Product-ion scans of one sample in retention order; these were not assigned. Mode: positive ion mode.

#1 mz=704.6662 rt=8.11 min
strong (>30%): 668.5314 668.5887 678.6524 704.6687
medium (5-30%): 59.0629
weak (<5%): 580.5341 628.6016 678.4857

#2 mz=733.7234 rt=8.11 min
strong (>30%): 704.6650
medium (5-30%): 668.5372 668.5893 678.6555 704.5778 733.7197

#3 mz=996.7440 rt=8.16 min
strong (>30%): 818.6688 996.7448
medium (5-30%): 184.0735

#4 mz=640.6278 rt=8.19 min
strong (>30%): 622.6133 640.6197
medium (5-30%): 282.2796 366.2644
weak (<5%): 149.0243 264.2688 279.0968 300.2886 318.3011 324.3227 363.1713 419.2356 492.3008 492.4018 604.6033

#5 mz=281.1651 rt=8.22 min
strong (>30%): 149.0222 150.0258 151.0277
medium (5-30%): 121.0284 207.0911 281.1653
weak (<5%): 123.0344 206.0885

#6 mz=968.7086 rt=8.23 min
strong (>30%): 946.7296
medium (5-30%): 184.0734 968.7096

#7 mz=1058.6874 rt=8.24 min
strong (>30%): 1022.7532
medium (5-30%): 184.0738 946.7234 1046.7615 1047.7666 1048.7673
weak (<5%): 1058.7012

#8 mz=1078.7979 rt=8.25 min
strong (>30%): 885.6772 1009.6711 1020.7455 1068.7450
medium (5-30%): 1078.7993

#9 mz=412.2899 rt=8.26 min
strong (>30%): 59.0531 395.2610 412.2882
medium (5-30%): 87.0442 99.0801 115.0822 145.1308 175.1254 175.1347 203.1312 233.1725 395.2766 395.2978

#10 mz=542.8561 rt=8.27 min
strong (>30%): 367.1953
medium (5-30%): 395.2656 412.2937 535.3832

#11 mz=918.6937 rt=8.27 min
strong (>30%): 367.1952 718.5172 918.6949
medium (5-30%): 184.0732 535.3812 550.3315
weak (<5%): 719.5168

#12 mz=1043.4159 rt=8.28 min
strong (>30%): 918.6972
medium (5-30%): 184.0739 718.5196 984.6573
weak (<5%): 367.1932 860.6689

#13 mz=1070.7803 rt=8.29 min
strong (>30%): 887.6844 1011.6771 1046.7614
medium (5-30%): 184.0733 886.6778 1010.6734 1067.3204

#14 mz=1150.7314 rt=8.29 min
strong (>30%): 1070.7498
medium (5-30%): 887.6816 1011.6774 1068.7426 1150.7448

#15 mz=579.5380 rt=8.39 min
strong (>30%): 301.1416 579.5355

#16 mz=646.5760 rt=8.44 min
strong (>30%): 644.5988
medium (5-30%): 361.2751 605.5521
weak (<5%): 629.5565

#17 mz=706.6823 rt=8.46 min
strong (>30%): 680.6667 706.6826
medium (5-30%): 59.0633 495.2720 551.3283 607.3934 645.5942 646.5598 663.4528 677.5500 680.4794
weak (<5%): 579.5361 630.6213 644.5971 645.5400 680.5786

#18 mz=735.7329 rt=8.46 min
strong (>30%): 706.6834
medium (5-30%): 184.0721 663.4557 680.6686 735.7361
weak (<5%): 88.1134 630.6239 677.5443 706.5390

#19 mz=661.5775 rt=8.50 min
strong (>30%): 262.2541 534.5262 630.6181
medium (5-30%): 264.2710 516.5160 612.6033
weak (<5%): 280.2645

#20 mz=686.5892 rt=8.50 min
strong (>30%): 391.2858 630.6210 686.5829
medium (5-30%): 149.0233 167.0352 205.0869 262.2543 264.2682 279.1594 534.5256 612.6087 661.4648 661.5499 661.6284
weak (<5%): 280.2669 341.3044 661.5911

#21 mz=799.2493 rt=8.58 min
strong (>30%): 758.2236
medium (5-30%): 299.0632 359.0307 429.0919 503.1080 568.5701 758.5736 799.2507
weak (<5%): 415.0376

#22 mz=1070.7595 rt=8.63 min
strong (>30%): 1070.7544
medium (5-30%): 887.6893 1011.6821
weak (<5%): 865.7048 1048.7754 1067.3363

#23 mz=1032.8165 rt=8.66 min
strong (>30%): 974.7620 996.7445
medium (5-30%): 813.6776 937.6703 1032.8115

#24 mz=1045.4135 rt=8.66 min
strong (>30%): 974.7613 996.7415
medium (5-30%): 937.6713 1032.8149

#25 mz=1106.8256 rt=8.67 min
strong (>30%): 1048.7760 1074.7950 1106.8325
medium (5-30%): 184.0736

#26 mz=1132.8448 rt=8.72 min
strong (>30%): 1074.7915 1096.7753 1132.8470
medium (5-30%): 913.7026 1037.7012

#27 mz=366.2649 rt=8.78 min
strong (>30%): 88.1137 301.1440
medium (5-30%): 366.2642

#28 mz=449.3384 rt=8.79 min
strong (>30%): 59.0632 149.0244
medium (5-30%): 167.0344 279.1609 391.2852 449.3392

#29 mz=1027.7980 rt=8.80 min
strong (>30%): 413.2667 1027.7937
medium (5-30%): 184.0730 301.1424 478.3885 663.4624 663.5355 691.4216
weak (<5%): 391.2857 449.3421 495.2607 551.3261 607.3952 691.5396

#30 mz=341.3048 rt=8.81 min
strong (>30%): 341.3014
medium (5-30%): 57.0721 59.0654 67.0583 71.0890 102.1327
weak (<5%): 55.0618 81.0700 138.0935 152.0680

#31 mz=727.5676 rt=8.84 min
strong (>30%): 647.5580 699.4979
medium (5-30%): 579.5349 601.5192 612.6030 699.6444 727.5656

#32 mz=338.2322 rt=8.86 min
strong (>30%): 59.0633 149.0235
medium (5-30%): 60.0659 60.0843 101.0626 289.2043 289.2205 313.1676 324.3253 338.2303
weak (<5%): 231.1676 271.1820 279.1616 313.1376 324.2323

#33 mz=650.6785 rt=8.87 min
strong (>30%): 264.2693 607.5669 632.6353
medium (5-30%): 282.2808 301.1419 341.3062 614.6226

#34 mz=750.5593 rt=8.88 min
strong (>30%): 607.5659 632.6325 750.5554
medium (5-30%): 88.1136 264.2689 614.6195 650.6483 658.6458 683.5293 683.6137 683.6532 709.3827
weak (<5%): 683.6812

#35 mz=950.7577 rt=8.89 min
strong (>30%): 632.6350 750.5583 950.7578
medium (5-30%): 184.0724 264.2661 607.5720 650.6475 672.6248 709.3871
weak (<5%): 614.6215 683.6324 750.7248

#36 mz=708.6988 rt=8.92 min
strong (>30%): 579.5356 672.6235
medium (5-30%): 694.5421 708.6947
weak (<5%): 632.6330

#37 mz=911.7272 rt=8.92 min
strong (>30%): 579.5332 672.6278 708.6973
medium (5-30%): 694.5435 708.4192 708.6089 911.7308
weak (<5%): 632.6313

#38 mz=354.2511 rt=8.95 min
strong (>30%): 149.0235
medium (5-30%): 59.0514 175.1332 181.9766 205.0096 337.2231
weak (<5%): 87.0448 158.9621 205.0259 309.2184

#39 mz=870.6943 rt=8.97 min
strong (>30%): 449.3393
medium (5-30%): 149.0225 279.1599 391.2873 870.7067

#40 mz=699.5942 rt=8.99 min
strong (>30%): 647.4612 699.5975
medium (5-30%): 441.2921 579.5344 601.5195
weak (<5%): 429.3053

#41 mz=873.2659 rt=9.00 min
strong (>30%): 699.4955 699.5931 873.2725
medium (5-30%): 579.5368 601.5165 647.4609
weak (<5%): 59.0629 429.3015

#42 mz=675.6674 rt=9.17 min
strong (>30%): 360.3519 640.6285 641.6978 642.4755 642.8782
medium (5-30%): 281.2844 638.5930 642.0860 642.1223 642.3012 642.6716 658.6403 675.6668

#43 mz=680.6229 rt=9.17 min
strong (>30%): 680.6219
medium (5-30%): 678.4568
weak (<5%): 360.3520 607.3902 640.6296 645.6472 663.4562

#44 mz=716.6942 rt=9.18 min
strong (>30%): 680.6234 716.6940
medium (5-30%): 59.0633

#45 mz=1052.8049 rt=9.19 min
strong (>30%): 716.6940 1052.8060
medium (5-30%): 184.0731 680.6201

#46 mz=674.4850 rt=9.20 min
strong (>30%): 359.3463 639.6223
medium (5-30%): 664.6500
weak (<5%): 638.6205 657.6331

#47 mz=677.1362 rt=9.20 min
strong (>30%): 641.6327 642.6366
medium (5-30%): 359.3484 360.3528 361.3569 639.6249
weak (<5%): 362.3594 640.6311

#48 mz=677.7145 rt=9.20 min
strong (>30%): 361.3567 642.6362
medium (5-30%): 360.3535 362.3596 640.6262 641.6349 644.2944 660.6484

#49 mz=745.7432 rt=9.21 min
strong (>30%): 643.6393 696.5969
medium (5-30%): 88.1125 745.7437

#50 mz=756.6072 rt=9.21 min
strong (>30%): 643.6383 696.5939 756.6071
medium (5-30%): 355.2514 745.7413

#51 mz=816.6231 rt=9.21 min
strong (>30%): 696.5925 756.6082
medium (5-30%): 355.2505 643.6419
weak (<5%): 745.7426

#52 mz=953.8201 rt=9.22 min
strong (>30%): 279.1591 640.6287 675.6664 696.5889 756.6087
medium (5-30%): 149.0223 205.0854 355.2526 360.3517 643.6359 816.6481

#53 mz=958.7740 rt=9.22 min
strong (>30%): 301.1418 680.6227 958.7772
medium (5-30%): 640.6290 675.6656 756.6049
weak (<5%): 696.5856

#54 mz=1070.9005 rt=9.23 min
strong (>30%): 413.2668 680.6229 1070.9021
medium (5-30%): 301.1419 958.7737

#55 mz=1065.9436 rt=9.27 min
strong (>30%): 391.2853 640.6295 675.6677 1065.9468
medium (5-30%): 149.0234 279.1602

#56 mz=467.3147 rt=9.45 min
strong (>30%): 197.0819 399.2560 399.3016
medium (5-30%): 135.1196 149.1304 154.0632 161.1010 175.1502 181.0929 195.0980 197.1637 237.1040 299.1659 311.1628 325.1839 338.9651 381.2315 399.3401

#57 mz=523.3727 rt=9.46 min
strong (>30%): 197.0806 399.2556 467.3235
medium (5-30%): 132.1378 149.1313 161.1368 189.1661 195.0992 197.1305 211.1030 217.1986 237.1198 381.2493 399.2256 399.3261 399.3427 449.3082 467.4059

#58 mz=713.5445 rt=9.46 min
strong (>30%): 603.5373
medium (5-30%): 197.0798 439.3813 467.4113 495.4403 603.4434 713.5525
weak (<5%): 399.2562 411.3548 467.3169 523.3878

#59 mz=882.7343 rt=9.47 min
strong (>30%): 819.6201 833.5832
medium (5-30%): 88.1125 603.5377 882.7364

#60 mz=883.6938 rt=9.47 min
strong (>30%): 819.6190 833.5817
medium (5-30%): 603.5311
weak (<5%): 883.6868

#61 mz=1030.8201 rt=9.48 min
strong (>30%): 1030.8224
medium (5-30%): 184.0735 819.6197 833.5870 883.7191
weak (<5%): 603.5341 882.7381

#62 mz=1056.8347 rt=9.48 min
strong (>30%): 1030.8223 1056.8386
medium (5-30%): 184.0732 819.6182
weak (<5%): 833.5876

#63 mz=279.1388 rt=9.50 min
strong (>30%): 149.0238
medium (5-30%): 121.0293 205.0863
weak (<5%): 149.8229

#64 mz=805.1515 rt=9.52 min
strong (>30%): 149.0233
medium (5-30%): 121.0284 413.2663 414.2703 415.2709 500.6878 501.6940 612.8835 805.1532

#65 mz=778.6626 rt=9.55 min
strong (>30%): 734.5716 743.6165 778.6548
medium (5-30%): 184.0732 478.3899 491.3410 577.5215 761.6317

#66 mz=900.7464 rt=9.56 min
strong (>30%): 413.2662 803.5432 900.7495
medium (5-30%): 555.4788 734.5695 743.6223 778.6561

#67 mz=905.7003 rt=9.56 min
strong (>30%): 413.2666 900.7537 905.6940
medium (5-30%): 555.4765 734.5761 743.6249 778.6541 803.5406 900.6160
weak (<5%): 385.2709 778.5763 803.7346 803.7842 883.7054 883.7363 900.5247

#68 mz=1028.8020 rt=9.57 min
strong (>30%): 905.6984 1028.8008
medium (5-30%): 184.0720 413.2683 803.5508 900.7526 905.8043
weak (<5%): 555.4781 734.5632

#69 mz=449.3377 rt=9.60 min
strong (>30%): 59.0631 449.3381
medium (5-30%): 366.2650 371.1835

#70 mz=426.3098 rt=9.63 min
strong (>30%): 149.0239 380.2806
medium (5-30%): 101.0600 159.1029 409.2799 426.3091

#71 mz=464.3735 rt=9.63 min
strong (>30%): 74.0984 149.0239 409.2848 426.2808 426.3051 464.3770
medium (5-30%): 88.1136 205.0822 363.3179 380.2571 380.2769 380.2881 385.1780 409.2311 426.2310 426.3811
weak (<5%): 171.1367 233.1721

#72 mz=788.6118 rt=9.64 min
strong (>30%): 788.6183
medium (5-30%): 184.0730 492.4065
weak (<5%): 409.2835 426.3056 464.3741 603.5364

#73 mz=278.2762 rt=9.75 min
strong (>30%): 149.0235
medium (5-30%): 98.9780 158.0108 176.0236 181.9807 205.0143
weak (<5%): 158.9657 218.0751

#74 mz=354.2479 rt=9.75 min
strong (>30%): 149.0233 176.0228
medium (5-30%): 59.0522 75.0986 175.1310 181.9766 194.0318 203.1373 205.0160 218.0772 278.2028 278.2651 312.1857
weak (<5%): 103.0769 199.0427 337.2137 337.2479

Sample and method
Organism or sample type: Mus musculus
Method: QTOF positive mode
Sex: female
Material: retinal tissue
Time: 1 year old
Project: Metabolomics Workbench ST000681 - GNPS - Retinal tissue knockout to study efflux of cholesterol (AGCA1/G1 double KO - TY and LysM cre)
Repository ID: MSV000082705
